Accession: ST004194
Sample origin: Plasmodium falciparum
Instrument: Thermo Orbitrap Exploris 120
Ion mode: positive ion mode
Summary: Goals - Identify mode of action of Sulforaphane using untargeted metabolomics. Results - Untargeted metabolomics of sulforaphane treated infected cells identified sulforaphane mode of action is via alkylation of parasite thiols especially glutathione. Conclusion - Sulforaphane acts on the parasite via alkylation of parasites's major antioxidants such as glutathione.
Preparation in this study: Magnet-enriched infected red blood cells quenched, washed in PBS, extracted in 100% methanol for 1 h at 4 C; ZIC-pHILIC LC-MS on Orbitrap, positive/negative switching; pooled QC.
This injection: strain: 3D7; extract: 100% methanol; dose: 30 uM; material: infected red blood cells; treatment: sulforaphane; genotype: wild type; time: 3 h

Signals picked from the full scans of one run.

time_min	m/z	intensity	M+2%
10.48	149.023	2.4e5	-
10.48	843.730	2.4e5	-
10.49	266.142	6.1e5	-
10.49	234.097	2.6e5	-
10.49	911.162	2.6e5	-
10.49	248.035	2.5e5	-
10.51	323.164	3.9e5	-
10.51	222.645	3.2e5	-
10.52	423.183	1.4e6	-
10.52	233.113	1.4e6	-
10.52	250.048	8.9e5	-
10.52	381.146	7.3e5	-
10.52	309.129	3.7e5	-
10.52	198.149	2.9e5	-
10.54	474.124	1.9e6	-
10.54	432.220	1.3e6	-
10.54	88.076	1.1e6	-
10.54	444.201	6.1e5	-
10.54	247.140	5.4e5	-
10.54	629.326	3.2e5	-
10.54	586.312	3.1e5	-
10.54	701.339	3.1e5	-
10.54	626.233	2.8e5	-
10.54	476.374	2.4e5	-
10.54	80.037	2.3e5	-
10.55	315.159	3.7e5	-
10.55	340.277	2.9e5	-
10.57	344.066	1.4e6	-
10.57	301.179	2.8e5	-
10.57	252.144	2.8e5	-
10.57	579.609	2.5e5	-
10.57	684.281	2.4e5	-
10.57	855.852	2.4e5	-
10.57	812.544	2.3e5	-
10.58	475.125	3.9e5	-
10.58	419.295	2.6e5	-
10.58	343.307	2.4e5	-
10.60	212.089	6.2e5	-
10.60	684.582	4.7e5	-
10.60	168.069	2.2e5	-
10.61	495.102	4.1e5	-
10.61	425.207	2.6e5	-
10.63	112.050	6.1e5	-
10.63	343.296	4.3e5	-
10.63	445.165	4.1e5	-
10.63	331.254	3.1e5	-
10.63	258.097	3.0e5	-
10.63	362.077	2.3e5	-
10.63	340.774	2.2e5	-
10.64	214.119	1.0e6	-
10.64	191.103	7.6e5	-
10.64	258.101	6.2e5	-
10.64	257.153	5.6e5	-
10.64	326.182	5.3e5	-
10.64	235.689	3.7e5	-
10.64	230.079	3.1e5	-
10.64	258.122	3.0e5	-
10.64	236.073	2.7e5	-
10.66	166.089	2.1e6	-
10.66	247.092	1.4e6	-
10.66	104.107	6.4e5	-
10.66	351.251	4.3e5	-
10.66	292.150	4.2e5	-
10.66	147.113	3.4e5	-
10.66	157.170	3.1e5	-
10.66	300.159	2.6e5	-
10.66	188.128	2.5e5	-
10.66	100.039	2.5e5	-
10.66	456.209	2.4e5	-
10.67	469.198	1.1e6	-
10.67	259.107	4.2e5	-
10.67	760.200	3.9e5	-
10.67	340.242	3.3e5	-
10.67	453.317	3.2e5	-
10.67	515.213	3.0e5	-
10.67	277.199	2.8e5	-
10.69	336.088	1.0e6	-
10.69	453.364	9.3e5	-
10.69	340.273	8.1e5	-
10.69	338.182	8.0e5	-
10.69	347.193	7.5e5	-
10.69	349.767	7.4e5	-
10.69	212.090	6.6e5	-
10.69	235.080	5.4e5	-
10.69	679.550	5.1e5	-
10.69	227.183	4.9e5	-
10.69	855.601	3.5e5	-
10.69	475.873	2.9e5	-
10.69	226.180	2.9e5	-
10.69	300.265	2.6e5	-
10.69	679.463	2.5e5	-
10.69	174.128	2.5e5	-
10.69	340.281	2.3e5	-
10.70	702.497	1.8e6	-
10.70	499.405	1.2e6	-
10.70	425.045	1.1e6	-
10.70	432.307	8.6e5	-
10.70	258.103	8.2e5	-
10.70	873.280	5.5e5	-
10.70	296.066	5.2e5	-
10.70	227.169	4.0e5	-
10.70	210.089	2.5e5	-
10.70	791.563	2.2e5	-
10.72	261.144	2.2e5	-
10.73	166.089	2.2e6	-
10.73	74.096	1.5e6	-
10.73	258.117	6.4e5	-
10.73	416.156	6.1e5	-
10.73	342.166	3.6e5	-
10.73	760.758	3.5e5	-
10.73	356.254	2.4e5	-
10.75	72.044	5.5e5	-
10.75	89.107	2.9e5	-
10.75	855.224	2.4e5	-
10.77	250.051	1.1e6	-
10.77	277.103	1.0e6	-
10.77	183.086	4.8e5	-
10.77	387.135	3.5e5	-
10.77	462.158	3.2e5	-
10.77	308.077	3.2e5	-
10.77	446.323	3.1e5	-
10.77	403.194	3.0e5	-
10.78	724.570	2.2e6	-
10.78	89.071	1.5e6	-
10.78	340.246	6.2e5	-
10.78	497.199	6.0e5	-
10.78	395.133	5.0e5	-
10.78	377.203	4.3e5	-
10.78	798.256	3.6e5	-
10.78	299.085	3.4e5	-
10.78	146.081	2.6e5	-
10.78	192.106	2.5e5	-
10.80	383.204	3.6e5	-
10.80	310.075	3.0e5	-
10.83	306.076	6.3e5	-
10.83	228.099	4.4e5	-
10.83	512.140	4.0e5	-
10.84	520.183	1.1e6	-
10.84	198.089	6.9e5	-
10.84	541.161	4.5e5	-
10.84	276.119	2.5e5	-
10.84	219.097	2.4e5	-
10.84	528.117	2.2e5	-
10.86	395.215	6.0e5	-
10.86	233.059	4.0e5	-
10.87	595.177	9.0e5	-
10.87	498.256	8.9e5	-
10.87	521.174	5.6e5	-
10.87	922.259	3.5e5	-
10.87	386.069	2.4e5	-
10.89	309.089	9.9e5	-
10.89	122.081	5.8e5	-
10.89	227.168	3.6e5	-
10.89	383.150	3.4e5	-
10.89	231.170	2.5e5	-
10.90	244.202	1.8e6	-
10.90	637.158	1.0e6	-
10.90	179.048	5.9e5	-
10.90	100.112	5.6e5	-
10.90	251.124	4.9e5	-
10.90	177.100	4.1e5	-
10.90	263.074	2.7e5	-
10.90	353.193	2.4e5	-
10.90	285.069	2.4e5	-
10.90	321.166	2.3e5	-
10.92	72.081	2.0e6	-
10.92	144.982	1.9e6	-
10.92	272.233	7.3e5	-
10.92	346.047	5.3e5	-
10.92	923.261	4.6e5	-
10.92	199.181	4.5e5	-
10.92	190.071	3.2e5	-
10.92	246.145	2.9e5	-
10.92	285.743	2.8e5	-
10.92	641.318	2.8e5	-
10.92	683.524	2.5e5	-
10.92	264.119	2.5e5	-
10.93	296.172	8.9e5	-
10.93	233.077	5.6e5	-
10.93	684.683	5.3e5	-
10.93	252.108	5.2e5	-
10.93	308.145	3.4e5	-
10.95	166.089	1.9e6	-
10.95	343.153	1.7e6	-
10.95	86.060	1.1e6	-
10.95	615.302	4.1e5	-
10.96	263.087	1.6e6	-
10.96	725.573	1.3e6	-
10.96	798.240	3.7e5	-
10.96	227.169	3.4e5	-
10.96	453.376	2.6e5	-
10.98	117.139	2.3e6	-
10.98	513.139	1.4e6	-
10.98	316.151	8.7e5	-
10.98	396.157	3.8e5	-
10.98	292.058	2.4e5	-
10.99	134.045	4.7e5	-
11.01	306.130	1.1e6	-
11.01	265.886	4.8e5	-
11.01	760.536	4.7e5	-
11.01	195.123	3.0e5	-
11.02	799.243	2.2e6	-
11.02	74.060	7.8e5	-
11.02	304.162	5.2e5	-
11.02	674.223	3.5e5	-
11.04	499.216	4.8e5	-
11.04	855.601	3.5e5	-
11.05	453.364	6.4e5	-
11.05	456.353	4.9e5	-
11.05	114.066	4.6e5	-
11.05	592.162	4.6e5	-
11.05	472.376	2.7e5	-
11.07	578.227	2.2e6	-
11.07	184.053	1.2e6	-
11.07	184.091	1.0e6	-
11.07	384.115	7.4e5	-
11.07	526.373	5.1e5	-
11.07	370.147	4.8e5	-
11.07	680.013	3.5e5	-
11.07	566.428	3.0e5	-
11.07	760.757	2.9e5	-
11.08	641.739	8.4e5	-
11.08	263.146	5.1e5	-
11.08	98.984	3.3e5	-
11.10	203.085	1.7e6	-
11.10	733.271	1.4e6	-
11.10	358.245	1.2e6	-
11.10	556.299	8.0e5	-
11.10	432.174	5.7e5	-
11.10	744.263	3.9e5	-
11.11	367.124	1.3e6	-
11.11	286.591	8.4e5	-
11.11	469.657	7.6e5	-
11.11	652.729	4.4e5	-
11.11	759.223	4.1e5	-
11.11	410.242	3.3e5	-
11.11	801.249	3.2e5	-
11.11	102.091	3.1e5	-
11.11	765.788	2.9e5	-
11.13	561.196	6.6e5	-
11.13	684.682	5.2e5	-
11.14	102.055	9.8e5	-
11.14	184.105	8.9e5	-
11.14	498.209	8.8e5	-
11.14	572.187	8.3e5	-
11.14	184.038	8.1e5	-
11.14	184.046	7.3e5	-
11.14	104.107	5.9e5	-
11.14	184.116	4.9e5	-
11.14	184.028	4.4e5	-
11.14	323.145	4.1e5	-
11.14	774.601	2.6e5	-
11.16	584.413	1.9e6	-
11.16	810.581	1.9e6	-
11.16	132.080	1.6e6	-
11.16	184.059	1.4e6	-
11.16	184.096	8.9e5	-
11.16	636.410	6.5e5	-
11.16	862.578	6.2e5	-
11.16	238.099	3.0e5	-
11.16	132.089	2.7e5	-
11.17	378.124	1.3e6	-
11.17	570.315	5.5e5	-
11.17	184.124	4.6e5	-
11.17	312.132	2.9e5	-
11.19	389.122	2.0e6	-
11.19	518.319	1.3e6	-
11.19	368.137	1.1e6	-
11.19	184.057	9.5e5	-
11.19	184.112	6.2e5	-
11.19	526.231	5.2e5	-
11.19	316.140	3.7e5	-
11.19	132.083	3.6e5	-
11.21	184.088	1.3e6	-
11.21	618.204	8.0e5	-
11.21	811.585	7.3e5	-
11.22	125.000	1.7e6	-
11.22	504.303	7.1e5	-
11.22	485.201	4.9e5	-
11.22	339.108	4.2e5	-
11.22	459.222	3.7e5	-
11.22	116.071	3.6e5	-
11.22	454.849	3.6e5	-
11.22	473.139	3.5e5	-
11.22	186.074	2.6e5	-
11.24	419.163	1.2e6	-
11.24	760.423	8.1e5	-
11.24	259.202	3.7e5	-
11.24	855.351	2.9e5	-
11.25	184.085	1.9e6	-
11.25	397.150	1.3e6	-
11.25	129.066	9.9e5	-
11.25	419.177	3.6e5	-
11.25	493.142	3.5e5	-
11.27	276.155	1.0e6	-
11.27	361.183	5.7e5	-
11.27	611.103	4.1e5	-
11.27	794.169	3.1e5	-
11.28	184.089	1.3e6	-
11.28	335.064	9.5e5	-
11.28	302.135	9.2e5	-
11.28	427.232	6.6e5	-
11.28	371.265	4.6e5	-
11.28	423.183	3.4e5	-
11.28	450.100	2.9e5	-
11.28	205.082	2.7e5	-
11.28	227.183	2.7e5	-
11.30	263.050	1.4e6	-
11.30	397.157	7.6e5	-
11.30	213.095	5.2e5	-
11.30	352.064	5.1e5	-
11.30	518.130	5.0e5	-
11.30	340.028	4.4e5	-
11.30	359.148	4.2e5	-
11.30	353.108	4.2e5	-
11.30	672.181	3.6e5	-
11.30	817.707	2.9e5	-
11.30	168.069	2.5e5	-
11.31	428.037	1.8e6	-
11.31	519.114	1.2e6	-
11.31	435.146	7.6e5	-
11.31	455.254	5.6e5	-
11.31	499.181	3.5e5	-
11.31	788.672	3.5e5	-
11.31	342.133	3.4e5	-
11.31	491.120	3.4e5	-
11.31	267.098	3.2e5	-
11.31	334.054	2.9e5	-
11.31	111.055	2.9e5	-
11.31	704.579	2.7e5	-
11.31	731.606	2.4e5	-
11.33	713.067	1.2e6	-
11.33	270.083	8.8e5	-
11.33	378.146	5.0e5	-
11.33	355.223	4.5e5	-
11.33	356.087	4.3e5	-
11.33	285.743	3.4e5	-
11.33	443.163	3.2e5	-
11.33	719.058	2.8e5	-
11.34	195.080	8.1e5	-
11.34	110.071	7.9e5	-
11.34	378.069	6.6e5	-
11.34	98.984	4.0e5	-
11.34	226.180	2.6e5	-
11.36	341.149	6.7e5	-
11.36	483.150	6.5e5	-
11.36	308.064	3.0e5	-
11.36	375.239	2.9e5	-
11.36	335.193	2.3e5	-
11.36	187.126	2.3e5	-
11.37	490.118	1.4e6	-
11.37	431.073	8.3e5	-
11.37	717.061	8.3e5	-
11.37	173.021	7.8e5	-
11.37	441.184	7.6e5	-
11.37	535.164	5.0e5	-
11.37	290.097	4.9e5	-
11.37	343.307	2.9e5	-
11.37	759.573	2.6e5	-
11.37	977.399	2.6e5	-
11.39	232.092	1.4e6	-
11.39	715.064	1.1e6	-
11.39	409.154	6.5e5	-
11.39	202.107	5.8e5	-
11.39	184.085	4.9e5	-
11.39	198.124	4.2e5	-
11.39	855.475	3.8e5	-
11.39	760.758	3.5e5	-
11.39	340.047	2.9e5	-
11.39	651.145	2.6e5	-
11.40	166.089	1.8e6	-
11.40	711.070	1.1e6	-
11.40	517.182	5.5e5	-
11.40	112.050	2.7e5	-
11.42	300.084	1.6e6	-
11.42	446.154	8.9e5	-
11.42	763.604	4.2e5	-
11.42	435.331	3.7e5	-
11.42	760.536	3.7e5	-
11.42	511.097	3.5e5	-
11.42	373.245	3.4e5	-
11.42	547.136	2.5e5	-
11.42	810.600	2.3e5	-
11.42	630.071	2.3e5	-
11.42	790.624	2.3e5	-
11.43	148.073	2.0e6	-
11.43	289.093	1.8e6	-
11.43	709.073	5.3e5	-
11.43	293.146	4.5e5	-
11.43	215.094	4.2e5	-
11.43	257.150	4.0e5	-
11.43	171.076	3.7e5	-
11.43	905.680	3.2e5	-
11.43	231.093	2.9e5	-
11.43	131.047	2.7e5	-
11.43	508.109	2.7e5	-
11.45	352.125	3.1e5	-
11.45	124.039	3.0e5	-
11.45	763.249	2.9e5	-
11.45	299.258	2.6e5	-
